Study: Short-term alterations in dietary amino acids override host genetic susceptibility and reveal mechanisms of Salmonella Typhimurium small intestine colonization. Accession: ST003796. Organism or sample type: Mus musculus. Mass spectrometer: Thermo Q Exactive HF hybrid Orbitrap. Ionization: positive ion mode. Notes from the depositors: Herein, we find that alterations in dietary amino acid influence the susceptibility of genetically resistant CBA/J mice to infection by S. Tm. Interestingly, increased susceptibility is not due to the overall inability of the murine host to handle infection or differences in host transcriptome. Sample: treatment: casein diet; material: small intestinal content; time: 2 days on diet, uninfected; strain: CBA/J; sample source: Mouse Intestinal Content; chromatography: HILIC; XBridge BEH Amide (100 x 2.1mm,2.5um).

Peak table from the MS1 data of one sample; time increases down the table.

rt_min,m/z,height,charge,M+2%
5.58,133.032,3.1e6,-,-
5.58,144.102,8.9e5,-,-
5.58,157.046,2.1e6,1,8
5.58,360.213,4.0e5,-,-
5.59,158.040,2.7e6,1,-
5.59,513.299,1.6e6,-,-
5.60,390.187,5.5e5,-,-
5.60,393.893,4.0e5,-,-
5.60,309.931,3.4e5,-,-
5.60,225.970,1.6e6,1,15
5.61,235.165,1.3e6,1,-
5.61,104.053,1.0e6,1,5
5.61,119.083,8.6e5,1,-
5.61,635.340,5.5e5,1,12
5.61,162.124,4.7e5,-,-
5.61,514.303,4.4e5,-,-
5.61,352.186,3.5e5,-,-
5.61,411.260,3.2e5,-,-
5.61,158.040,2.9e6,-,-
5.61,273.121,2.7e6,1,7
5.62,117.762,4.6e5,-,-
5.62,118.412,4.2e5,-,-
5.62,152.054,8.4e5,1,-
5.64,209.996,4.0e5,-,-
5.64,74.096,3.6e6,-,-
5.64,106.086,5.3e5,-,-
5.65,140.068,6.7e5,1,-
5.67,74.096,3.6e6,-,-
5.67,106.086,8.9e5,1,-
5.67,233.150,1.8e6,-,-
5.67,324.132,6.9e5,1,6
5.67,271.105,5.8e5,1,8
5.68,382.245,6.3e5,1,-
5.68,267.134,4.1e5,1,-
5.68,494.812,4.8e5,1,-
5.69,634.211,4.8e5,1,-
5.70,74.096,3.5e6,-,-
5.70,326.207,7.1e5,1,-
5.70,332.218,3.4e5,1,-
5.71,215.139,1.8e6,-,-
5.71,486.292,3.4e5,-,-
5.71,189.123,1.3e6,-,-
5.71,389.239,3.5e5,1,-
5.71,618.237,3.2e5,1,-
5.71,360.213,5.8e5,1,-
5.72,162.076,1.1e6,-,-
5.72,223.108,7.7e5,-,-
5.72,657.308,5.3e5,1,-
5.72,443.261,3.3e5,1,-
5.72,514.287,5.2e5,1,-
5.72,353.083,4.6e5,1,-
5.73,286.176,7.2e5,1,-
5.73,170.163,2.4e6,-,-
5.73,274.176,5.5e5,-,-
5.73,558.186,5.5e5,1,-
5.73,304.187,4.6e5,1,-
5.73,346.197,4.5e5,-,-
5.73,318.202,3.7e5,-,-
5.74,162.076,1.3e6,1,-
5.74,497.133,1.3e6,-,-
5.74,533.325,1.1e6,1,-
5.74,498.288,6.5e5,1,-
5.74,116.071,6.3e5,1,-
5.74,285.156,4.5e5,-,-
5.74,351.176,3.5e5,-,-
5.74,215.139,2.9e6,1,-
5.74,544.311,1.0e6,1,-
5.75,578.230,3.3e6,-,-
5.75,630.308,4.9e5,2,-
5.75,355.171,4.0e5,-,-
5.75,261.144,1.8e6,-,-
5.75,104.071,1.1e6,-,-
5.75,221.095,9.8e5,1,-
5.75,478.239,5.4e5,1,-
5.75,170.603,9.1e5,-,-
5.75,243.134,7.8e5,1,-
5.75,186.087,6.9e5,-,-
5.75,362.155,5.8e5,-,-
5.75,423.197,3.3e5,-,-
5.76,312.192,1.8e6,-,-
5.76,871.367,9.5e5,1,17
5.76,171.737,9.4e5,-,-
5.76,579.234,8.3e5,1,-
5.76,170.601,5.0e5,-,-
5.76,378.169,4.8e5,-,-
5.76,171.740,4.0e5,-,-
5.76,260.090,3.6e5,-,-
5.76,538.206,3.2e5,-,-
5.76,271.140,3.0e6,1,-
5.77,241.082,1.7e6,1,-
5.77,294.118,1.2e6,1,-
5.77,276.108,1.1e6,1,-
5.77,408.143,7.7e5,-,-
5.77,384.115,7.3e5,-,-
5.77,84.045,7.2e5,-,-
5.77,130.050,7.0e5,-,-
5.77,381.186,6.1e5,1,-
5.77,272.160,5.9e5,-,-
5.77,229.155,5.3e5,-,-
5.77,316.187,4.6e5,-,-
5.77,420.161,3.7e5,-,-
5.77,447.208,1.7e6,1,-
5.77,473.224,1.2e6,1,-
5.77,313.195,3.6e5,-,-
5.78,111.148,7.2e5,-,-
5.78,562.235,6.0e5,1,-
5.78,141.113,3.8e5,-,-
5.78,303.130,1.2e6,-,-
5.78,304.150,8.8e5,-,-
5.78,854.340,4.2e5,-,-
5.79,413.124,7.5e5,1,-
5.79,102.128,5.9e5,-,-
5.79,390.187,4.0e5,1,-
5.79,330.202,3.4e5,-,-
5.80,281.074,1.2e6,1,-
5.80,537.219,1.1e6,1,-
5.80,297.048,9.4e5,-,-
5.80,267.134,5.6e5,1,-
5.80,246.134,6.6e5,1,-
5.80,541.165,3.8e5,-,-
5.81,279.134,1.9e6,1,-
5.81,342.129,6.1e5,1,-
5.82,92.037,6.1e5,-,-
5.82,494.812,4.7e5,1,-
5.83,150.059,5.1e5,-,-
5.84,265.112,2.4e6,1,1
5.84,162.113,7.5e5,-,-
5.85,122.071,3.7e5,1,-
5.87,147.121,3.4e5,-,-
5.92,700.333,1.2e6,1,8
5.93,516.299,5.0e5,-,-
5.93,118.086,2.9e6,-,-
5.93,727.398,8.4e5,1,8
5.93,480.278,6.9e5,1,6
5.93,77.263,5.1e5,-,-
5.93,498.288,4.7e5,1,5
5.94,132.102,5.6e5,-,-
5.94,678.351,3.3e5,1,-
5.95,494.812,7.0e5,1,-
5.96,233.150,8.4e5,-,-
5.96,486.292,6.2e5,-,-
5.97,165.055,1.0e6,-,-
5.99,74.096,3.5e6,-,-
5.99,136.076,2.0e6,-,-
5.99,126.136,1.9e6,-,-
5.99,508.274,4.0e5,1,-
6.00,688.387,4.0e5,-,-
6.00,730.411,6.1e5,1,9
6.01,308.158,4.7e5,-,-
6.01,211.105,3.2e5,1,-
6.02,223.108,5.7e5,-,-
6.03,282.120,1.5e6,1,-
6.03,204.063,1.2e6,1,-
6.04,119.049,1.2e6,1,-
6.04,80.131,3.0e6,-,-
6.04,123.044,2.7e6,1,-
6.04,147.044,1.5e6,1,-
6.04,95.049,5.7e5,-,-
6.04,494.237,4.7e5,1,-
6.05,119.049,1.6e6,1,-
6.05,312.192,9.9e5,1,-
6.06,119.049,1.4e6,1,-
6.06,708.429,1.2e6,1,10
6.06,123.044,2.7e6,-,-
6.06,91.055,8.4e5,-,-
6.06,92.037,5.0e5,-,-
6.06,184.085,3.4e5,-,-
6.06,147.044,1.3e6,-,-
6.06,230.125,4.2e5,1,-
6.07,74.096,3.0e6,-,-
6.07,859.425,7.4e5,1,14
6.07,473.204,5.8e5,-,-
6.08,456.281,2.9e6,-,-
6.08,881.407,5.9e5,1,16
6.08,119.090,3.2e6,1,-
6.08,189.123,8.8e5,-,-
6.08,697.384,7.6e5,-,-
6.09,795.430,1.3e6,-,-
6.09,215.139,7.3e5,1,-
6.09,316.187,6.9e5,1,-
6.09,330.202,4.5e5,-,-
6.09,457.285,6.8e5,1,-
6.09,516.299,6.6e5,-,-
6.09,77.262,3.9e5,-,-
6.10,451.222,5.3e5,1,-
6.10,260.160,5.2e5,-,-
6.10,494.811,4.1e5,-,-
6.10,434.207,1.0e6,1,-
6.10,796.434,5.9e5,-,-
6.10,498.288,5.6e5,1,-
6.10,678.351,5.2e5,1,18
6.10,337.079,3.8e5,-,-
6.10,113.107,3.5e5,-,-
6.10,116.071,2.1e6,-,-
6.10,487.287,4.1e5,1,-
6.10,817.412,3.9e5,1,-
6.11,189.123,7.9e5,1,-
6.11,221.095,4.4e5,1,-
6.12,456.188,1.1e6,1,-
6.12,478.263,1.5e6,1,-
